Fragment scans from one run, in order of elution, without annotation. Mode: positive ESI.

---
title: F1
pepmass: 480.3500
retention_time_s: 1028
peak_list:
  - [104.109, 1354]
  - [337.350, 566]
  - [338.347, 528]
  - [339.348, 2241]
  - [419.335, 239]
  - [460.437, 404]
  - [461.436, 612]
  - [462.390, 9999]
  - [463.439, 1012]
  - [471.875, 425]

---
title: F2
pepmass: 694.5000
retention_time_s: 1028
peak_list:
  - [133.086, 9999]
  - [134.089, 2871]
  - [165.091, 1494]
  - [177.112, 2467]
  - [184.073, 5595]
  - [261.221, 1826]
  - [262.224, 1553]
  - [305.248, 3327]
  - [306.251, 4357]
  - [307.254, 2881]

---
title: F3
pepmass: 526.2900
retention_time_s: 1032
peak_list:
  - [311.274, 235]
  - [341.387, 554]
  - [385.333, 5366]
  - [465.395, 230]
  - [483.350, 209]
  - [508.381, 9999]
  - [509.460, 2123]

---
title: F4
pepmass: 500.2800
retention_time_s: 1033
peak_list:
  - [120.966, 226]
  - [145.998, 218]
  - [164.008, 209]
  - [337.273, 413]
  - [439.222, 1285]
  - [457.233, 9999]
  - [500.274, 1343]

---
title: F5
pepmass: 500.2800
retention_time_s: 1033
peak_list:
  - [377.366, 265]
  - [439.330, 9999]
  - [441.399, 245]
  - [457.335, 8520]
  - [482.376, 2108]
  - [483.385, 227]

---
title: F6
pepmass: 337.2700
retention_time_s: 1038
peak_list:
  - [109.133, 704]
  - [135.067, 621]
  - [163.143, 607]
  - [245.286, 623]
  - [263.246, 1368]
  - [277.181, 925]
  - [279.267, 915]
  - [301.289, 1109]
  - [319.367, 9999]
  - [320.376, 586]

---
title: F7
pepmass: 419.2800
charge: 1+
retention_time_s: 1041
peak_list:
  - [272.261, 320]
  - [273.261, 617]
  - [274.257, 349]
  - [275.316, 606]
  - [363.199, 9999]
  - [383.424, 350]
  - [401.352, 1592]
  - [402.384, 294]

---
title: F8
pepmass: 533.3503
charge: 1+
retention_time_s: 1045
peak_list:
  - [409.414, 1784]
  - [475.415, 1982]
  - [477.436, 1509]
  - [487.490, 1712]
  - [488.415, 3205]
  - [497.386, 1840]
  - [515.408, 9999]
  - [516.396, 1776]
  - [524.908, 2091]
  - [527.302, 1952]

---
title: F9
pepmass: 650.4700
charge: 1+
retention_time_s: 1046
peak_list:
  - [121.065, 4477]
  - [133.086, 9999]
  - [134.089, 3283]
  - [184.073, 8241]
  - [261.221, 4797]
  - [262.225, 5571]
  - [263.228, 2851]
  - [305.248, 2651]
  - [306.251, 3950]
  - [307.254, 2776]

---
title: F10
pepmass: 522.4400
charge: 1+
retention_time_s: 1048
peak_list:
  - [104.107, 6059]
  - [105.110, 1573]
  - [145.122, 338]
  - [184.073, 9999]
  - [185.077, 3506]
  - [186.077, 2403]
  - [339.281, 214]
  - [461.205, 285]
  - [504.336, 1249]

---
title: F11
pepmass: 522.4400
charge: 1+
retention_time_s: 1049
peak_list:
  - [145.103, 1334]
  - [184.079, 556]
  - [185.096, 327]
  - [217.053, 582]
  - [289.251, 2035]
  - [361.237, 748]
  - [433.467, 555]
  - [504.439, 4572]
  - [505.473, 9999]

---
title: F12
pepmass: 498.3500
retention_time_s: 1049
peak_list:
  - [104.107, 572]
  - [184.073, 9999]
  - [185.077, 3903]
  - [186.077, 2932]
  - [442.220, 480]
  - [480.335, 367]

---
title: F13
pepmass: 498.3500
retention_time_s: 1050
peak_list:
  - [184.094, 8119]
  - [185.088, 3388]
  - [186.155, 2296]
  - [441.332, 452]
  - [442.328, 349]
  - [478.451, 347]
  - [479.477, 2248]
  - [480.449, 9999]
  - [481.053, 429]

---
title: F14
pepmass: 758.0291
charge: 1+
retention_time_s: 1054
peak_list:
  - [149.045, 2658]
  - [184.073, 9999]
  - [221.084, 1668]
  - [225.042, 985]
  - [281.050, 1749]
  - [299.062, 3046]
  - [340.005, 3932]
  - [341.018, 1119]
  - [344.976, 1435]
  - [359.029, 2358]

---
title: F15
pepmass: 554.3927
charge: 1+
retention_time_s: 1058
peak_list:
  - [354.402, 230]
  - [366.371, 255]
  - [413.330, 1601]
  - [473.531, 253]
  - [495.448, 523]
  - [496.475, 9999]
  - [509.491, 814]
  - [536.433, 1147]
  - [537.475, 753]
  - [545.640, 382]

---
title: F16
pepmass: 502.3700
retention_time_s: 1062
peak_list:
  - [121.065, 3966]
  - [133.086, 9999]
  - [165.091, 6198]
  - [177.112, 2741]
  - [209.117, 2449]
  - [247.206, 3107]
  - [291.232, 7069]
  - [359.207, 7096]
  - [361.274, 8619]
  - [485.347, 1814]

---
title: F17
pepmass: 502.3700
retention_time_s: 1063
peak_list:
  - [361.333, 1509]
  - [484.443, 3576]
  - [485.436, 9999]

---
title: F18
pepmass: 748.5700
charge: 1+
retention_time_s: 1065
peak_list:
  - [90.063, 1722]
  - [104.107, 485]
  - [117.091, 1138]
  - [131.071, 572]
  - [133.086, 9999]
  - [134.089, 2890]
  - [135.090, 695]
  - [177.112, 2118]
  - [178.116, 832]
  - [184.073, 4965]

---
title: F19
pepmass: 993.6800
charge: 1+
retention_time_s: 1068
peak_list:
  - [478.444, 1088]
  - [479.458, 1296]
  - [480.521, 774]
  - [496.508, 7157]
  - [497.459, 9999]
  - [498.444, 6728]
  - [511.477, 874]
  - [512.497, 778]
  - [680.564, 1012]
  - [681.607, 1083]

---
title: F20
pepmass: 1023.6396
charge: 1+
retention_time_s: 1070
peak_list:
  - [478.540, 1413]
  - [496.433, 9999]
  - [497.461, 2910]
  - [510.537, 1418]
  - [518.369, 2335]
  - [519.432, 1376]
  - [520.520, 884]
  - [775.712, 6279]
  - [776.729, 2054]
  - [867.246, 1780]

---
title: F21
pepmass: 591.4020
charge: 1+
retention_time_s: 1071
peak_list:
  - [104.107, 2529]
  - [121.065, 1128]
  - [133.086, 2224]
  - [146.982, 9999]
  - [184.073, 6567]
  - [185.098, 9618]
  - [387.290, 3503]
  - [409.271, 3806]
  - [533.264, 8568]
  - [548.390, 1092]

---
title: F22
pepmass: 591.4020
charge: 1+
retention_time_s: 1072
peak_list:
  - [184.066, 337]
  - [451.447, 209]
  - [533.366, 9999]
  - [534.446, 5434]
  - [548.476, 3974]
  - [574.453, 1522]
  - [575.525, 8095]
  - [583.636, 786]

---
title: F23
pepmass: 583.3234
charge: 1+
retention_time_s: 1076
peak_list:
  - [341.400, 2907]
  - [525.483, 408]
  - [565.416, 9999]
  - [566.439, 590]

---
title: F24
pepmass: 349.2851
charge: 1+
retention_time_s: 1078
peak_list:
  - [85.111, 557]
  - [149.166, 724]
  - [151.172, 843]
  - [195.249, 844]
  - [233.215, 849]
  - [251.274, 781]
  - [273.306, 579]
  - [291.355, 808]
  - [313.378, 1380]
  - [331.396, 9999]

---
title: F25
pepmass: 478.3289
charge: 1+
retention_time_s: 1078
peak_list:
  - [337.349, 3702]
  - [417.314, 325]
  - [419.365, 8927]
  - [420.338, 1235]
  - [422.448, 342]
  - [460.366, 9999]
  - [461.401, 230]

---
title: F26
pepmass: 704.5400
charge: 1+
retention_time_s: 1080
peak_list:
  - [90.063, 844]
  - [91.064, 220]
  - [117.091, 443]
  - [131.070, 226]
  - [133.086, 5209]
  - [134.089, 1322]
  - [135.090, 400]
  - [177.112, 1069]
  - [178.115, 325]
  - [184.073, 9999]

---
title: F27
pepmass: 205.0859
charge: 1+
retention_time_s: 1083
peak_list:
  - [115.920, 4372]
  - [121.101, 5567]
  - [135.081, 9999]
  - [135.116, 4707]
  - [140.150, 4047]
  - [141.820, 3955]
  - [163.969, 6672]
  - [164.179, 4325]
  - [177.129, 6345]

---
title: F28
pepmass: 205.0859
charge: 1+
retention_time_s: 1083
peak_list:
  - [147.090, 1374]
  - [150.126, 1081]
  - [164.122, 9999]
  - [169.066, 1483]
  - [188.197, 1435]

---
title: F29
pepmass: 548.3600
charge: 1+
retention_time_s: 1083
peak_list:
  - [104.107, 4531]
  - [105.110, 1396]
  - [184.073, 9999]
  - [185.077, 3520]
  - [186.078, 2280]
  - [207.998, 315]
  - [461.263, 516]
  - [505.231, 520]
  - [530.351, 760]
  - [548.361, 2402]

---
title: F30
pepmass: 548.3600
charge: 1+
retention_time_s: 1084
peak_list:
  - [184.099, 2010]
  - [185.093, 870]
  - [186.078, 427]
  - [443.429, 241]
  - [528.476, 319]
  - [529.537, 3298]
  - [530.488, 9999]
  - [531.489, 1413]

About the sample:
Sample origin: Mus musculus; MERS coronavirus
MS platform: LTQ Orbitrap Velos
Time: day 7
Method: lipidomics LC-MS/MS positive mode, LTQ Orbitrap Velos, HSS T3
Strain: C57BL/6J-hDPP4
Material: lung
Dose: 5x10^6 pfu
Treatment: icMERS-CoV MA1 infection, 5x10^6 pfu
Data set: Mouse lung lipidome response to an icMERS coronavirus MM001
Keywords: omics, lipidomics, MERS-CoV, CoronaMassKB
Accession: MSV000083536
